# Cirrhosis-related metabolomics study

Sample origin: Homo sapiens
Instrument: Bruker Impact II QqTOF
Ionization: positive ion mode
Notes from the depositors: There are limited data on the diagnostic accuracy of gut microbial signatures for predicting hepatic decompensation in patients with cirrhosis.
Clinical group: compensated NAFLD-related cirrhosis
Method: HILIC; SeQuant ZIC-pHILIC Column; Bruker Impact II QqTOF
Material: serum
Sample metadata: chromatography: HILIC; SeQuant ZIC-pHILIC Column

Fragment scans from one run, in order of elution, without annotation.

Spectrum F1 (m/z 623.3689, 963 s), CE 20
(147.1114,78)
(331.1664,100)
(477.2664,99)

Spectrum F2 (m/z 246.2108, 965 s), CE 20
(228.1935,100)

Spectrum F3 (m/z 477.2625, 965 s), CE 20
(147.1111,84)
(331.1657,100)

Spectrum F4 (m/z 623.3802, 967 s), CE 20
(147.1126,65)
(331.1659,81)
(477.2697,100)

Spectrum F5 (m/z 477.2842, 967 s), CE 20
(147.1127,100)

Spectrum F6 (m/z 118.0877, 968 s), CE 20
(118.0856,100)

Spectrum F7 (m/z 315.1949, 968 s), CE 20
(169.0936,100)

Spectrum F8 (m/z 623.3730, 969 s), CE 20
(147.1112,49)
(331.1622,83)
(477.2684,100)

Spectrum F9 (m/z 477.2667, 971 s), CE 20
(147.1128,100)
(331.1666,90)

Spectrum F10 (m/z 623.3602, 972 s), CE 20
(147.1100,54)
(331.1650,92)
(477.2716,100)

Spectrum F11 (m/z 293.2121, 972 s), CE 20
(84.0808,25)
(85.0841,2)
(129.1012,2)
(130.0851,43)
(131.0888,3)
(147.1116,100)
(148.1153,7)

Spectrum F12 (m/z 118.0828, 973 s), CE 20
(118.0859,100)

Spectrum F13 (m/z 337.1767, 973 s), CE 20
(191.0743,36)
(337.1726,100)

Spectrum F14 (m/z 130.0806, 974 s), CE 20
(67.0541,2)
(70.0646,1)
(84.0808,100)
(85.0842,5)

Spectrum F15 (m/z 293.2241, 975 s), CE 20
(84.0808,24)
(85.0843,1)
(129.1013,2)
(130.0854,39)
(131.0886,3)
(147.1114,100)
(148.1147,8)

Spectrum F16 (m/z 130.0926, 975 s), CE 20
(67.0546,2)
(84.0809,100)
(85.0845,6)

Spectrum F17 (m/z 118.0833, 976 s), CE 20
(118.0861,100)

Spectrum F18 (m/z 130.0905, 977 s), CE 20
(67.0543,2)
(70.0656,2)
(84.0808,100)
(85.0841,7)

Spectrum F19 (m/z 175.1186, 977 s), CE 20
(70.0654,100)

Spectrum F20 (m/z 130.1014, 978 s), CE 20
(70.0654,2)
(84.0807,100)
(85.0844,5)

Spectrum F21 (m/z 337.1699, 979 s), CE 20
(337.1712,100)

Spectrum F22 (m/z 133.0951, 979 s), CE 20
(70.0653,100)
(85.0839,60)
(86.0966,35)

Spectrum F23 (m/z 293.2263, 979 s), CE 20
(84.0808,24)
(85.0834,1)
(129.1014,2)
(130.0854,45)
(131.0889,3)
(147.1116,100)
(148.1150,7)

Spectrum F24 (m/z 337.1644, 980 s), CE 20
(70.0651,100)
(191.0740,94)

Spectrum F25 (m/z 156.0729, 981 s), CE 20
(98.9756,26)
(110.0714,100)

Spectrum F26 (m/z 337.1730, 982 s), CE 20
(70.0657,16)
(191.0751,23)
(337.1721,100)

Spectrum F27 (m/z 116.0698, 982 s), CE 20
(70.0647,100)

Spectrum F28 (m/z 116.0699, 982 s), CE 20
(70.0648,100)

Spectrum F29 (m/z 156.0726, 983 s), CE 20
(98.9746,29)
(110.0710,100)

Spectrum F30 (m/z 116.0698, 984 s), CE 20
(70.0652,100)

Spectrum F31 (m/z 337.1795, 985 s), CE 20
(70.0656,93)
(191.0749,100)

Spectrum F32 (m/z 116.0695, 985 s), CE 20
(70.0652,100)

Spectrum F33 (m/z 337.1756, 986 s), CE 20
(70.0658,18)
(191.0760,19)
(337.1716,100)

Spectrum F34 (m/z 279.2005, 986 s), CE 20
(70.0649,15)
(84.0805,10)
(98.9751,24)
(115.0858,11)
(116.0702,42)
(130.0862,19)
(133.0964,100)
(147.1110,34)

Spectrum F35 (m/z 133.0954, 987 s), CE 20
(70.0651,100)
(71.0681,6)
(116.0702,21)

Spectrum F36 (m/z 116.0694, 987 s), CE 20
(70.0650,100)
(116.0712,14)

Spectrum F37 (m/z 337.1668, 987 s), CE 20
(70.0646,21)
(337.1719,100)

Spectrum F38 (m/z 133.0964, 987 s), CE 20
(70.0652,100)
(71.0686,5)
(116.0708,18)

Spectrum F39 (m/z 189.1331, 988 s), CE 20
(84.0805,100)
(189.1319,62)

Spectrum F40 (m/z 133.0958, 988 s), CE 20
(70.0651,100)
(71.0681,5)
(116.0702,17)
(117.0741,2)

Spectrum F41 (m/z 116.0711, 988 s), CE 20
(70.0653,100)
(116.0708,8)

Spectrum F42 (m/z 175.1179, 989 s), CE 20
(70.0653,100)

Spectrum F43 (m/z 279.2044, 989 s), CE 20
(70.0651,18)
(84.0810,11)
(98.9744,19)
(115.0864,20)
(116.0704,62)
(116.9854,8)
(130.0856,19)
(133.0963,100)
(134.0986,8)
(147.1115,21)

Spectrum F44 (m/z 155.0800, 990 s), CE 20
(110.0714,100)

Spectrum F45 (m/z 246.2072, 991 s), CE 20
(88.0759,31)
(133.0966,34)
(246.2053,100)

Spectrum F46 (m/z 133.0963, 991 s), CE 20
(70.0653,100)
(71.0687,4)
(115.0859,2)
(116.0703,19)
(117.0746,1)

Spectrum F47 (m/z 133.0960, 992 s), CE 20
(70.0651,100)
(71.0686,5)
(115.0867,2)
(116.0701,17)
(117.0742,1)

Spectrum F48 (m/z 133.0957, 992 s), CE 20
(70.0651,100)
(71.0683,6)
(115.0873,1)
(116.0701,20)
(117.0742,1)

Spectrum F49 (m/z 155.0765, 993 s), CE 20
(110.0717,100)

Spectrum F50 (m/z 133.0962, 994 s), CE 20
(70.0651,100)
(71.0688,4)
(115.0866,2)
(116.0702,19)
(117.0745,1)

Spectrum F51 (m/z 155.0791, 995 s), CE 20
(110.0710,100)
